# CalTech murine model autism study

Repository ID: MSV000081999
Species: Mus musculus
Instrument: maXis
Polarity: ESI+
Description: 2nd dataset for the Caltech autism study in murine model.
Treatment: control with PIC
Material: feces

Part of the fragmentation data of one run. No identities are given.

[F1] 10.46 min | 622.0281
81.0705 / 0.06
88.0466 / 0.06
171.0663 / 0.06
173.0924 / 0.06
182.0425 / 0.10
182.9607 / 0.07
204.0811 / 0.09
204.9717 / 0.06
245.9403 / 0.08
250.9083 / 0.10
255.1730 / 0.08
297.2296 / 0.06
309.0126 / 0.06
334.2344 / 0.08
352.2485 / 0.07
405.3002 / 0.07
416.9596 / 0.07
445.3812 / 0.06
545.2598 / 0.07
573.2443 / 0.06
573.3620 / 0.06
618.4742 / 0.18
619.3588 / 0.09
619.4236 / 0.10
619.4883 / 0.13
619.5382 / 0.06
620.3563 / 0.08
622.0334 / 1.00

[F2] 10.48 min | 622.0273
162.1259 / 0.05
169.1920 / 0.05
202.0687 / 0.05
237.1384 / 0.04
240.9497 / 0.05
269.9302 / 0.06
272.2312 / 0.05
290.9316 / 0.05
330.1354 / 0.04
351.9597 / 0.06
357.0790 / 0.05
373.2371 / 0.05
393.9691 / 0.08
428.1649 / 0.04
428.3551 / 0.08
449.1829 / 0.05
460.2405 / 0.05
475.9818 / 0.05
540.0129 / 0.06
540.0536 / 0.04
554.5835 / 0.04
565.8172 / 0.06
568.7510 / 0.05
619.4937 / 0.05
620.3658 / 0.04
620.4441 / 0.05
620.4885 / 0.09
622.0290 / 1.00

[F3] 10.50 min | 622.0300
134.1077 / 0.06
135.1128 / 0.07
143.0823 / 0.06
149.1339 / 0.07
166.0939 / 0.06
204.0849 / 0.10
205.1576 / 0.05
221.1846 / 0.05
257.2207 / 0.05
274.9305 / 0.05
282.2757 / 0.07
287.1261 / 0.06
291.2157 / 0.05
291.9316 / 0.05
294.1078 / 0.06
365.2609 / 0.05
393.9646 / 0.06
475.9836 / 0.07
539.5275 / 0.05
540.0022 / 0.11
557.5328 / 0.05
605.2772 / 0.05
618.4705 / 0.10
619.3813 / 0.07
619.4818 / 0.21
620.2435 / 0.05
620.4435 / 0.06
622.0298 / 1.00

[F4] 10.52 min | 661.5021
101.0975 / 0.02
117.0888 / 0.06
215.1491 / 0.02
241.0270 / 0.02
279.2320 / 0.02
337.2333 / 0.89
338.2365 / 0.15
339.2422 / 0.03
347.2539 / 0.13
348.2586 / 0.04
355.2665 / 0.03
658.4622 / 0.02
659.3262 / 0.05
659.4994 / 0.05
661.5010 / 1.00

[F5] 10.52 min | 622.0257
95.0916 / 0.04
99.0075 / 0.03
165.0851 / 0.03
191.1460 / 0.03
204.0915 / 0.04
215.1435 / 0.04
217.1544 / 0.04
245.9412 / 0.03
247.9264 / 0.05
267.9432 / 0.04
335.2303 / 0.04
352.2414 / 0.04
373.9608 / 0.05
393.9521 / 0.04
461.1889 / 0.04
477.9849 / 0.04
507.2323 / 0.04
545.2581 / 0.04
547.4073 / 0.03
557.8865 / 0.03
600.4680 / 0.06
618.4022 / 0.04
618.4733 / 0.06
619.3211 / 0.04
619.4893 / 0.29
620.4305 / 0.06
620.5101 / 0.04
622.0317 / 1.00

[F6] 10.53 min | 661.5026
117.0891 / 0.02
175.1332 / 0.03
186.1219 / 0.02
337.1721 / 0.02
337.2342 / 0.60
338.2372 / 0.10
347.2538 / 0.13
348.2581 / 0.02
658.4837 / 0.02
659.3310 / 0.02
661.5012 / 1.00

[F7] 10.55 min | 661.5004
117.0906 / 0.06
121.0969 / 0.02
153.0696 / 0.02
156.0974 / 0.02
158.8969 / 0.02
175.1322 / 0.05
228.1293 / 0.02
244.1636 / 0.01
271.2173 / 0.02
291.2177 / 0.02
299.2191 / 0.03
311.2873 / 0.01
337.2339 / 0.59
338.2366 / 0.11
339.2408 / 0.03
347.2555 / 0.10
348.2564 / 0.02
413.2430 / 0.02
423.3562 / 0.02
448.3165 / 0.02
636.1277 / 0.02
646.3161 / 0.03
652.8625 / 0.02
657.4675 / 0.02
659.3203 / 0.02
659.4937 / 0.03
659.5485 / 0.02
661.5019 / 1.00

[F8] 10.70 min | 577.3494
109.1004 / 0.04
112.0762 / 0.04
116.0707 / 0.07
170.8304 / 0.05
204.0836 / 0.08
205.0256 / 0.03
232.9855 / 0.04
245.1573 / 0.04
252.2752 / 0.05
265.0369 / 0.04
279.2246 / 0.06
282.2820 / 0.05
286.1713 / 0.04
334.2377 / 0.11
342.9398 / 0.03
352.2616 / 0.07
380.4141 / 0.05
395.3659 / 0.04
418.2325 / 0.04
419.2351 / 0.03
435.2576 / 0.04
441.1891 / 0.04
527.3600 / 0.05
558.4307 / 0.05
563.4156 / 0.04
574.3538 / 0.04
575.4106 / 0.09
577.3529 / 1.00

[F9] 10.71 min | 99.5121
88.0062 / 0.18
90.5285 / 0.10
97.0080 / 0.48
99.5117 / 1.00

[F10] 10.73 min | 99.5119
79.9961 / 0.24
88.0046 / 0.82
96.9890 / 0.25
97.0112 / 1.00
98.0067 / 0.26

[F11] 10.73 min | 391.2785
121.0990 / 0.03
145.0149 / 0.04
159.1124 / 0.03
176.9678 / 0.11
177.1596 / 0.04
182.1136 / 0.04
185.0101 / 0.04
185.1326 / 0.04
228.1852 / 0.07
236.9512 / 0.04
236.9833 / 0.04
237.1709 / 0.07
238.9783 / 0.05
253.0784 / 0.04
278.0182 / 0.05
279.9688 / 0.04
280.0136 / 0.06
346.0510 / 0.04
355.2117 / 0.04
355.2607 / 0.07
355.7179 / 0.06
368.2751 / 0.05
377.2757 / 0.04
383.3655 / 0.13
384.3703 / 0.08
389.1987 / 0.04
389.2527 / 0.05
391.2836 / 1.00

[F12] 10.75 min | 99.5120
97.0091 / 0.79
99.5119 / 1.00

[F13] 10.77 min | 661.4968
117.0932 / 0.04
133.0857 / 0.04
137.1298 / 0.07
175.1593 / 0.05
195.1105 / 0.04
247.1203 / 0.04
251.0646 / 0.04
255.1479 / 0.06
256.1600 / 0.04
263.2382 / 0.05
279.2344 / 0.07
290.1645 / 0.05
304.2540 / 0.04
312.9948 / 0.04
325.0077 / 0.04
327.2934 / 0.05
337.1901 / 0.04
337.2312 / 0.09
345.2776 / 0.04
370.7798 / 0.05
400.2853 / 0.04
620.3401 / 0.04
646.4746 / 0.06
658.4586 / 0.09
658.8893 / 0.04
659.3798 / 0.05
659.4894 / 0.11
661.5016 / 1.00

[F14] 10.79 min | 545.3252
110.0971 / 0.04
134.0269 / 0.03
137.0586 / 0.21
144.0882 / 0.05
147.1097 / 0.04
184.0710 / 0.05
198.0793 / 0.03
205.0918 / 0.05
214.0807 / 0.03
231.1526 / 0.03
260.9501 / 0.05
298.0798 / 0.04
313.2745 / 0.04
354.2354 / 0.03
394.2365 / 0.04
417.3699 / 0.11
445.1386 / 0.03
504.2465 / 0.04
507.4967 / 0.04
527.4918 / 0.03
530.0263 / 0.03
536.5443 / 0.03
538.3463 / 0.04
542.4349 / 0.04
543.3889 / 0.04
543.4213 / 0.08
543.5361 / 0.04
545.3215 / 1.00

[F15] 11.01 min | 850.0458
176.9926 / 0.04
192.0117 / 0.05
245.9298 / 0.03
254.9721 / 0.04
328.9659 / 0.06
359.9450 / 0.05
365.3024 / 0.04
367.3339 / 0.04
385.2738 / 0.03
451.9514 / 0.06
536.3240 / 0.04
543.9559 / 0.11
563.9834 / 0.07
635.9708 / 0.04
675.9805 / 0.09
693.9969 / 0.04
807.8051 / 0.06
807.9005 / 0.05
807.9990 / 1.00
809.0035 / 0.19
809.9963 / 0.03
846.5889 / 0.04
846.6565 / 0.04
847.0971 / 0.29
847.4895 / 0.04
847.5867 / 0.06
848.1024 / 0.10
850.0519 / 0.46

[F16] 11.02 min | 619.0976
135.0853 / 0.03
137.0553 / 0.04
167.0544 / 0.03
169.0504 / 0.03
225.0388 / 0.07
226.0437 / 0.04
245.9314 / 0.03
247.8188 / 0.02
259.2076 / 0.03
267.2067 / 0.03
274.9347 / 0.02
284.0229 / 0.02
290.9196 / 0.02
299.0557 / 0.04
334.2371 / 0.03
343.0103 / 0.03
346.9714 / 0.03
357.0422 / 0.02
476.9918 / 0.03
559.2103 / 0.02
559.4733 / 0.02
581.0998 / 0.09
582.1014 / 0.05
616.4371 / 0.03
616.4769 / 0.03
617.3824 / 0.02
617.4730 / 0.36
619.0997 / 1.00

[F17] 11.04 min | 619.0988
171.1146 / 0.02
225.0403 / 0.06
238.0985 / 0.02
319.2209 / 0.02
334.2450 / 0.03
352.2457 / 0.02
359.0364 / 0.02
360.0386 / 0.03
393.9702 / 0.02
420.9989 / 0.03
433.0605 / 0.03
442.7689 / 0.02
476.0029 / 0.02
507.0850 / 0.02
513.4295 / 0.02
540.0066 / 0.04
581.1023 / 0.04
582.1145 / 0.02
598.0391 / 0.02
600.1083 / 0.03
600.4709 / 0.02
604.4670 / 0.02
615.4661 / 0.03
616.4504 / 0.05
616.5005 / 0.03
617.3915 / 0.03
617.4786 / 0.20
619.0977 / 1.00

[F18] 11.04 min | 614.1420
87.0450 / 0.44
149.0422 / 0.30
167.0544 / 0.36
204.1153 / 0.28
223.0620 / 0.93
225.0399 / 1.00
226.0432 / 0.28
265.0247 / 0.29
285.0055 / 0.45
297.0886 / 0.31
299.0589 / 0.70
337.2375 / 0.33
344.9795 / 0.45
355.0706 / 0.97
357.0548 / 0.56
371.0935 / 0.62
415.0297 / 0.43
416.0386 / 0.30
418.9930 / 0.41
433.0717 / 0.33
505.0826 / 0.35
564.0742 / 0.29
579.1072 / 0.82
580.1094 / 0.60
581.1067 / 0.44
594.3917 / 0.58
611.3798 / 0.51
612.4077 / 0.62

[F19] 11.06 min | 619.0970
107.0864 / 0.03
108.0873 / 0.03
134.9998 / 0.04
149.0423 / 0.04
178.1220 / 0.03
225.0403 / 0.05
226.0417 / 0.03
243.9376 / 0.04
309.9642 / 0.03
317.2010 / 0.04
331.9666 / 0.04
345.9716 / 0.03
348.2545 / 0.06
353.9550 / 0.04
357.0475 / 0.05
507.0695 / 0.05
557.9948 / 0.04
581.1075 / 0.07
600.1174 / 0.04
600.4434 / 0.05
604.4645 / 0.05
615.4185 / 0.06
615.7834 / 0.03
616.1328 / 0.04
616.4559 / 0.07
617.3978 / 0.03
617.4838 / 0.17
619.0953 / 1.00

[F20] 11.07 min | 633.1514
87.0426 / 0.05
216.1320 / 0.10
223.0629 / 0.09
224.0601 / 0.06
225.0528 / 0.06
226.0427 / 0.05
285.0104 / 0.13
286.0113 / 0.07
299.0737 / 0.05
300.0540 / 0.07
317.2497 / 0.04
347.1849 / 0.05
356.0339 / 0.05
356.0699 / 0.06
357.0707 / 0.16
358.0698 / 0.05
371.0992 / 0.06
372.1053 / 0.07
373.0981 / 0.17
375.0987 / 0.07
397.3860 / 0.08
447.1171 / 0.13
448.1247 / 0.06
630.4249 / 0.06
630.4601 / 0.05
631.4147 / 0.10
631.4551 / 0.10
633.1476 / 1.00

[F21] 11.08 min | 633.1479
87.0424 / 0.03
149.0387 / 0.04
175.1464 / 0.03
223.0647 / 0.05
225.0534 / 0.07
226.0557 / 0.03
227.0197 / 0.05
285.0089 / 0.06
286.0070 / 0.04
297.2148 / 0.03
299.0806 / 0.03
343.9951 / 0.03
355.0663 / 0.03
357.0626 / 0.09
371.0982 / 0.07
372.1036 / 0.04
373.0980 / 0.14
374.0918 / 0.07
446.1223 / 0.03
447.1218 / 0.03
448.0972 / 0.03
457.2990 / 0.03
630.3935 / 0.05
630.5863 / 0.03
631.3934 / 0.03
631.4656 / 0.04
631.5253 / 0.03
633.1495 / 1.00

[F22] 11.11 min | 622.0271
87.0427 / 0.09
105.0928 / 0.04
117.0882 / 0.05
138.0665 / 0.04
150.0997 / 0.04
194.0319 / 0.04
203.1387 / 0.04
204.1365 / 0.05
233.1756 / 0.07
248.9163 / 0.04
255.2142 / 0.04
267.9582 / 0.04
277.7240 / 0.05
287.9421 / 0.04
290.9218 / 0.04
349.2595 / 0.06
397.3773 / 0.05
397.4045 / 0.05
413.9867 / 0.06
455.9900 / 0.05
477.9931 / 0.08
601.3016 / 0.04
618.4999 / 0.12
619.3759 / 0.08
619.4747 / 0.06
620.4410 / 0.09
620.5007 / 0.07
622.0266 / 1.00

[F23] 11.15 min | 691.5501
121.0997 / 0.05
133.1022 / 0.04
135.1163 / 0.04
147.1161 / 0.04
159.1125 / 0.04
171.1187 / 0.03
173.1324 / 0.04
177.1261 / 0.03
185.1307 / 0.04
265.2525 / 0.06
283.2581 / 0.16
284.2710 / 0.05
309.2510 / 0.04
319.2428 / 0.07
337.2509 / 0.19
338.2442 / 0.06
355.2633 / 1.00
356.2666 / 0.21
373.2726 / 0.92
374.2808 / 0.19
391.2839 / 0.25
392.2851 / 0.06
637.5216 / 0.07
655.5305 / 0.07
656.5344 / 0.03
689.4511 / 0.03
689.5207 / 0.03
691.5491 / 0.29

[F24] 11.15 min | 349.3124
112.1197 / 0.09
135.0759 / 0.08
136.0997 / 0.10
158.9980 / 0.09
163.0668 / 0.07
227.0713 / 0.09
231.1474 / 0.11
231.1768 / 0.08
265.2173 / 0.07
281.1242 / 0.11
333.9480 / 0.05
347.2985 / 0.09
347.3318 / 0.08
349.3111 / 1.00

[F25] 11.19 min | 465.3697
83.0853 / 0.04
109.0637 / 0.05
123.1125 / 0.05
147.1090 / 0.04
153.0511 / 0.05
169.0800 / 0.05
173.9812 / 0.05
195.1075 / 0.06
197.9511 / 0.04
199.0415 / 0.04
241.1274 / 0.04
242.2104 / 0.06
242.9715 / 0.05
297.2442 / 0.04
328.2059 / 0.04
331.2699 / 0.05
380.2175 / 0.04
386.9420 / 0.04
399.7936 / 0.04
400.3285 / 0.04
401.8831 / 0.04
412.7417 / 0.05
429.3644 / 0.04
445.3718 / 0.05
446.3665 / 0.06
463.2926 / 0.10
463.3505 / 0.60
465.3715 / 1.00

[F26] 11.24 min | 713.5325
87.0420 / 0.07
117.0914 / 0.20
126.0518 / 0.08
133.1032 / 0.12
155.0125 / 0.07
161.1231 / 0.09
175.1466 / 0.14
216.1111 / 0.08
229.7697 / 0.10
233.1664 / 0.09
268.1388 / 0.09
296.0923 / 0.08
298.2231 / 0.06
306.2763 / 0.18
314.2759 / 0.10
340.9718 / 0.08
388.1369 / 0.08
388.2577 / 0.09
391.2663 / 0.08
416.0546 / 0.07
515.4238 / 0.08
538.4073 / 0.09
666.4847 / 0.08
678.3804 / 0.07
692.4742 / 0.07
696.6929 / 0.09
711.5201 / 0.16
713.5389 / 1.00

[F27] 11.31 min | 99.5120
76.9304 / 0.10
88.0037 / 0.41
97.0079 / 1.00
98.0107 / 0.19

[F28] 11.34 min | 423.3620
83.0875 / 0.16
95.0847 / 0.22
107.0854 / 0.32
109.1021 / 0.21
119.0856 / 0.20
121.1007 / 0.18
137.1362 / 0.17
145.1030 / 0.21
146.1128 / 0.15
149.1373 / 0.14
155.0138 / 0.19
161.1340 / 0.22
173.1334 / 0.22
185.1326 / 0.16
191.1802 / 0.17
193.1610 / 0.28
198.1398 / 0.16
203.1803 / 0.26
205.2018 / 0.12
217.1934 / 0.21
229.1990 / 0.17
287.2037 / 0.23
287.2408 / 0.13
367.2573 / 0.13
403.2663 / 0.15
421.2310 / 0.24
421.3234 / 0.24
423.3636 / 1.00

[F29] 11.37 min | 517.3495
81.0698 / 0.02
167.0349 / 0.02
177.1642 / 0.02
190.0959 / 0.02
200.1800 / 0.03
223.0718 / 0.02
232.1160 / 0.02
232.9294 / 0.02
234.1394 / 0.03
239.1783 / 0.03
239.2296 / 0.02
269.8843 / 0.02
299.0562 / 0.04
300.1942 / 0.03
362.1466 / 0.03
386.1552 / 0.03
394.7477 / 0.02
452.1614 / 0.03
473.2406 / 0.03
473.3669 / 0.04
474.3309 / 0.05
475.2427 / 0.02
486.2406 / 0.02
489.3436 / 0.02
499.3270 / 0.03
515.3539 / 0.13
515.6557 / 0.03
517.3495 / 1.00

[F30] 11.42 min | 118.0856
115.9673 / 0.04
118.0856 / 1.00

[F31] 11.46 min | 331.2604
75.9703 / 0.10
82.9445 / 0.06
127.1460 / 0.06
149.1348 / 0.05
153.1080 / 0.06
175.1507 / 0.09
244.8838 / 0.08
245.1702 / 0.09
259.2079 / 0.11
283.1461 / 0.06
283.9001 / 0.06
291.2292 / 0.08
308.9000 / 0.09
329.1892 / 0.06
329.2266 / 0.10
331.2621 / 1.00

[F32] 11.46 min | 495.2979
85.1005 / 0.25
109.0965 / 0.13
136.0459 / 0.12
138.1351 / 0.11
151.1040 / 0.10
165.0584 / 0.10
181.0248 / 0.14
200.0803 / 0.11
202.1168 / 0.15
233.1785 / 0.09
241.1667 / 0.11
300.2870 / 0.20
314.2729 / 0.11
319.1782 / 0.10
337.2542 / 0.10
371.8155 / 0.11
372.2500 / 0.10
414.1128 / 0.10
441.7304 / 0.09
458.8433 / 0.13
465.8514 / 0.18
469.2986 / 0.10
469.3634 / 0.10
493.1545 / 0.12
493.2250 / 0.16
493.4895 / 0.10
493.5379 / 0.16
495.3030 / 1.00

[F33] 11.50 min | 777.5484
145.0281 / 0.05
145.1039 / 0.02
165.0893 / 0.03
173.1188 / 0.04
177.0530 / 0.08
184.0513 / 0.03
184.0716 / 0.12
238.2550 / 0.03
243.9394 / 0.03
289.1312 / 0.03
365.2560 / 0.14
366.2682 / 0.03
391.2835 / 0.08
392.2861 / 0.03
411.0898 / 0.04
435.2774 / 0.26
436.2747 / 0.04
473.3196 / 0.03
480.2797 / 0.09
693.9858 / 0.11
695.0262 / 0.04
736.0355 / 0.04
739.5861 / 0.03
769.8938 / 0.03
774.5496 / 0.04
775.4984 / 0.03
775.5688 / 0.04
777.5541 / 1.00

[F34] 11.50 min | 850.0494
138.0561 / 0.04
168.0669 / 0.03
173.9990 / 0.05
245.9377 / 0.05
264.2662 / 0.05
265.2760 / 0.03
317.9380 / 0.05
319.9398 / 0.04
339.9305 / 0.03
367.3191 / 0.04
387.2805 / 0.05
400.7459 / 0.04
543.9641 / 0.06
675.9780 / 0.06
700.6984 / 0.03
725.4504 / 0.03
805.5739 / 0.03
807.7660 / 0.04
807.8790 / 0.07
808.0029 / 1.00
808.9988 / 0.18
810.0142 / 0.03
811.0092 / 0.03
844.6330 / 0.03
847.1051 / 0.04
847.5649 / 0.09
848.5205 / 0.07
850.0515 / 0.45

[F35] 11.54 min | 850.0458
138.0530 / 0.03
184.0708 / 0.04
194.9977 / 0.05
204.0787 / 0.06
235.0745 / 0.03
265.1409 / 0.04
313.2842 / 0.03
339.8679 / 0.03
442.2469 / 0.03
451.9492 / 0.03
507.2681 / 0.03
536.4164 / 0.03
538.2848 / 0.03
543.9656 / 0.07
563.9866 / 0.03
662.6242 / 0.03
675.8779 / 0.03
675.9785 / 0.22
745.4885 / 0.03
805.5300 / 0.03
807.9996 / 1.00
808.9942 / 0.16
810.0208 / 0.03
836.5538 / 0.05
846.1151 / 0.03
846.5652 / 0.06
847.1082 / 0.07
850.0404 / 0.27

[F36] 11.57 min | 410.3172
119.0831 / 0.05
121.0996 / 0.07
123.0799 / 0.07
123.1139 / 0.06
149.1337 / 0.06
150.0681 / 0.17
150.9402 / 0.05
151.0746 / 0.62
152.0825 / 0.07
163.0712 / 0.07
163.1454 / 0.06
164.0831 / 0.06
175.1113 / 0.06
189.0864 / 0.17
191.1064 / 0.21
192.1062 / 0.08
203.1041 / 0.07
203.1797 / 0.04
206.1335 / 0.06
206.1832 / 0.05
217.1196 / 0.09
217.1948 / 0.05
258.2263 / 0.05
273.1767 / 0.06
315.9946 / 0.04
396.2562 / 0.04
408.2932 / 0.06
410.3160 / 1.00

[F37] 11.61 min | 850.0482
120.0799 / 0.04
168.0727 / 0.04
184.0792 / 0.10
195.0071 / 0.03
230.9137 / 0.03
231.1177 / 0.04
245.9354 / 0.03
246.9189 / 0.04
250.1480 / 0.04
319.9327 / 0.03
451.9524 / 0.03
485.3645 / 0.06
515.1561 / 0.03
543.9549 / 0.04
549.2681 / 0.03
563.9553 / 0.03
635.9739 / 0.04
643.4260 / 0.04
675.9813 / 0.07
693.9976 / 0.03
807.9329 / 0.05
807.9993 / 1.00
809.0041 / 0.17
826.4252 / 0.03
836.5547 / 0.04
846.5497 / 0.05
847.5466 / 0.05
850.0398 / 0.25

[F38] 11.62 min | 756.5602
131.0289 / 0.04
145.1029 / 0.05
147.1207 / 0.03
149.0224 / 0.03
182.1263 / 0.05
184.0747 / 0.18
185.0691 / 0.04
191.0919 / 0.04
234.0959 / 0.04
259.0758 / 0.04
271.2355 / 0.04
275.1853 / 0.03
283.2870 / 0.04
310.2038 / 0.04
318.1749 / 0.04
319.1124 / 0.03
337.2626 / 0.04
389.2457 / 0.03
454.7274 / 0.05
468.3922 / 0.04
523.2062 / 0.03
679.4131 / 0.04
709.8696 / 0.04
711.9590 / 0.04
753.1536 / 0.04
754.0079 / 0.07
754.5563 / 0.07
756.5581 / 1.00

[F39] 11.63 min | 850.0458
125.0939 / 0.04
173.0565 / 0.03
173.1308 / 0.04
175.9886 / 0.04
184.0721 / 0.06
194.9991 / 0.06
245.9334 / 0.06
286.0738 / 0.04
305.2294 / 0.03
359.9388 / 0.03
382.2137 / 0.03
385.2778 / 0.08
451.9636 / 0.06
485.3460 / 0.04
497.2290 / 0.05
535.2712 / 0.05
632.9078 / 0.03
675.9843 / 0.12
693.9886 / 0.03
696.9919 / 0.03
749.9240 / 0.03
808.0031 / 1.00
809.0115 / 0.06
846.5397 / 0.08
846.5829 / 0.04
846.6369 / 0.04
847.5839 / 0.04
850.0457 / 0.30

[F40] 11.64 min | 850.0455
184.0757 / 0.08
185.1268 / 0.03
208.1289 / 0.04
227.9277 / 0.03
297.9331 / 0.03
383.2160 / 0.03
425.0322 / 0.03
431.9469 / 0.03
449.9596 / 0.03
487.3855 / 0.03
535.2739 / 0.03
543.9662 / 0.05
560.5392 / 0.03
563.9740 / 0.04
633.4520 / 0.03
675.9813 / 0.11
676.9845 / 0.03
807.9116 / 0.05
808.0004 / 1.00
808.2048 / 0.03
809.0040 / 0.18
835.5903 / 0.04
846.5544 / 0.05
846.7094 / 0.04
847.6174 / 0.04
847.6747 / 0.03
848.5005 / 0.04
850.0486 / 0.46

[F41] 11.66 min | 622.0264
95.0869 / 0.07
143.1081 / 0.07
269.9391 / 0.06
279.2292 / 0.07
287.9505 / 0.07
295.2222 / 0.07
325.2664 / 0.22
329.9584 / 0.06
347.2417 / 0.08
348.2550 / 0.19
351.9519 / 0.07
476.0041 / 0.06
558.0208 / 0.09
573.3574 / 0.06
585.4724 / 0.06
600.4531 / 0.05
601.4149 / 0.05
601.4666 / 0.07
605.4995 / 0.05
618.4226 / 0.18
618.4661 / 0.11
619.3620 / 0.31
619.4043 / 0.13
619.4861 / 0.28
620.3763 / 0.07
620.4399 / 0.12
620.4934 / 0.09
622.0289 / 1.00

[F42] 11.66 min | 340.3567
88.0809 / 0.04
137.1309 / 0.05
139.9807 / 0.03
170.1478 / 0.03
191.0052 / 0.03
195.1349 / 0.05
209.1874 / 0.03
231.1320 / 0.03
246.9043 / 0.04
264.0141 / 0.03
282.2672 / 0.05
298.3077 / 0.05
307.0390 / 0.06
307.2014 / 0.04
310.6721 / 0.06
330.6741 / 0.05
337.1697 / 0.04
338.2299 / 0.05
338.3444 / 0.12
340.3580 / 1.00

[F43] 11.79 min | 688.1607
149.0476 / 0.43
223.0641 / 0.59
224.0652 / 0.29
225.0426 / 0.58
239.0972 / 0.28
299.0647 / 0.72
300.0648 / 0.28
344.9766 / 0.88
347.2617 / 0.48
355.0652 / 0.31
357.0524 / 0.28
361.2324 / 0.40
400.9854 / 0.58
402.9796 / 0.32
415.0377 / 0.38
418.9917 / 0.74
420.9910 / 0.28
431.0696 / 0.40
489.0429 / 0.32
505.0823 / 0.98
506.0829 / 0.31
552.5322 / 1.00
653.1184 / 0.80
654.1252 / 0.56
656.1223 / 0.27
685.5016 / 0.97
686.5220 / 0.69
688.1678 / 0.41

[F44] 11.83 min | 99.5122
88.0052 / 0.42
97.0094 / 1.00

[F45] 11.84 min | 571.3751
105.0671 / 0.08
132.0873 / 0.09
140.0865 / 0.06
143.0845 / 0.08
187.1461 / 0.06
249.1735 / 0.06
265.1913 / 0.06
271.0878 / 0.06
301.2916 / 0.08
313.1857 / 0.06
363.2820 / 0.06
365.1341 / 0.06
379.1855 / 0.06
391.1903 / 0.12
413.7464 / 0.06
421.1888 / 0.09
433.2391 / 0.19
434.2501 / 0.15
458.1311 / 0.06
469.3389 / 0.08
476.3645 / 0.09
533.9588 / 0.07
540.4983 / 0.06
568.4295 / 0.22
568.5675 / 0.24
569.4156 / 0.13
569.5792 / 0.07
571.3768 / 1.00

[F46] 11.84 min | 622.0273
101.0637 / 0.08
176.0144 / 0.07
200.1064 / 0.10
204.1535 / 0.07
212.9157 / 0.08
245.9360 / 0.07
246.9262 / 0.07
279.2294 / 0.21
307.2708 / 0.07
309.9566 / 0.09
316.2293 / 0.07
325.2690 / 0.31
395.9672 / 0.07
494.0185 / 0.09
521.1805 / 0.09
540.0052 / 0.11
540.4147 / 0.07
541.1945 / 0.06
558.0274 / 0.07
600.4609 / 0.06
618.4767 / 0.14
619.3694 / 0.26
619.4150 / 0.14
619.4787 / 0.16
620.3826 / 0.12
620.4258 / 0.14
620.4984 / 0.19
622.0265 / 1.00

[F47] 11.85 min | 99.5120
88.0051 / 0.47
96.9954 / 0.36
97.0091 / 1.00
98.0100 / 0.41

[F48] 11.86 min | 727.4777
81.0296 / 0.03
87.0426 / 0.12
101.0717 / 0.03
117.0873 / 0.02
159.1002 / 0.02
184.0724 / 0.03
233.1645 / 0.02
285.1329 / 0.02
299.2668 / 0.02
335.1276 / 0.02
562.4454 / 0.02
573.3615 / 0.02
685.3829 / 0.01
703.1333 / 0.02
704.4658 / 0.05
724.0284 / 0.02
724.4789 / 0.02
724.5274 / 0.03
724.8209 / 0.03
724.9984 / 0.16
725.1477 / 0.05
725.4339 / 0.03
725.4965 / 0.21
725.6286 / 0.02
725.8347 / 0.03
727.4734 / 1.00

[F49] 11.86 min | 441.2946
89.0499 / 0.11
119.0826 / 0.14
121.1021 / 0.13
129.0553 / 0.13
139.0690 / 0.16
159.1152 / 0.23
165.0499 / 0.12
165.0916 / 0.11
177.1591 / 0.12
179.0722 / 0.13
183.1151 / 0.18
184.0769 / 0.17
188.0791 / 0.11
191.1793 / 0.14
197.0697 / 0.12
201.1117 / 0.18
216.1354 / 0.17
246.1762 / 0.11
291.0629 / 0.21
308.1205 / 0.11
309.2569 / 0.11
319.1376 / 0.16
341.3216 / 0.14
397.3484 / 0.13
438.3600 / 0.11
439.2932 / 0.14
439.3504 / 0.17
441.2969 / 1.00

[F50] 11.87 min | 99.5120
78.9984 / 0.14
88.0027 / 0.21
97.0087 / 1.00
98.0082 / 0.24

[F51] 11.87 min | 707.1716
87.0452 / 0.20
117.0925 / 0.17
160.1082 / 0.06
175.1334 / 0.12
184.0713 / 0.43
204.0914 / 0.06
218.1580 / 0.06
223.0600 / 0.07
225.0422 / 0.08
226.0445 / 0.07
285.0109 / 0.08
286.0105 / 0.08
288.0100 / 0.06
297.0800 / 0.06
355.0757 / 0.08
356.0692 / 0.07
357.0702 / 0.06
371.0941 / 0.08
373.0952 / 0.13
374.1103 / 0.06
429.0921 / 0.07
446.1191 / 0.08
447.1109 / 0.11
704.5338 / 0.05
705.4699 / 0.06
705.5294 / 0.09
705.5970 / 0.05
707.1699 / 1.00
